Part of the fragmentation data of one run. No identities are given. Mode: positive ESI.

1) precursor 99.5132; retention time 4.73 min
87.0044 81
88.0034 55
88.0221 64
96.0115 62
96.9942 62
97.0107 100

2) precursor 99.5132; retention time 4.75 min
89.0031 16
97.0119 100
98.0070 29

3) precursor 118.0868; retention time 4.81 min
94.9456 8
118.0869 100

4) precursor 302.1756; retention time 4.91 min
86.0950 50
118.9221 20
131.0004 25
136.1202 20
184.0761 58
185.0268 26
240.0996 100
241.0987 47
254.2051 26
282.1669 58
291.1716 95
299.6753 39
300.2302 77
302.1736 34

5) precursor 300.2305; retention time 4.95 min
137.1395 12
159.0608 19
210.9059 13
215.9652 11
228.9897 11
235.9126 19
241.8430 11
246.9945 11
251.9168 12
270.1457 13
277.0757 16
290.1550 12
291.1694 15
300.2295 100

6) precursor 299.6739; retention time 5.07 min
104.1090 21
109.1020 16
112.9846 13
133.9767 13
136.9348 26
177.0094 15
184.0766 50
228.9761 17
230.0134 12
244.0329 17
246.8472 14
281.9112 12
291.1711 75
299.6738 100

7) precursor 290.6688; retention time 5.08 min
97.1045 32
131.0032 36
135.9745 43
150.0384 41
154.9454 32
174.0348 42
180.9420 39
180.9630 37
184.0694 61
228.9811 39
239.9825 46
240.0953 100
274.0337 37
289.1284 36

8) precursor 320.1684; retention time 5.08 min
167.0469 35
180.9657 32
184.0733 39
206.0448 32
216.9761 48
240.1036 46
242.9525 36
258.0042 44
291.1743 95
296.1279 33
299.6766 100
308.6648 61
309.6655 33
316.0272 33

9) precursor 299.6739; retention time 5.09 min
104.1066 19
131.0000 17
163.0174 18
184.0758 41
198.9668 15
227.2827 17
244.0327 21
246.9942 13
251.9160 14
256.9178 22
290.8152 14
290.8723 18
291.1702 43
299.6731 100

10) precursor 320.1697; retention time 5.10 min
125.0009 26
180.9625 29
184.0771 80
258.0073 22
265.1482 30
282.1671 42
284.0049 23
291.1764 47
299.6733 100
300.1783 34
300.6738 22
311.1799 40
314.0374 41
316.0318 37

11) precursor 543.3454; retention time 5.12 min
104.1070 46
105.1082 3
146.9828 13
184.0740 11
185.0863 3
341.2985 14
343.6617 3
487.2792 62
488.2836 11
503.2506 3
506.3536 10
507.3674 6
513.8062 7
543.3464 100

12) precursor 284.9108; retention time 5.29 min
86.0208 13
149.1300 15
156.8959 14
232.9023 13
238.8738 16
242.2485 100
243.2532 34
245.8763 14
251.9108 30
261.8514 18
261.8939 13
262.8874 23
279.8991 28
283.1577 16

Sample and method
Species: Mus musculus
MS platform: maXis
Treatment: poly I:C, Streptococcus
Material: serum
Title: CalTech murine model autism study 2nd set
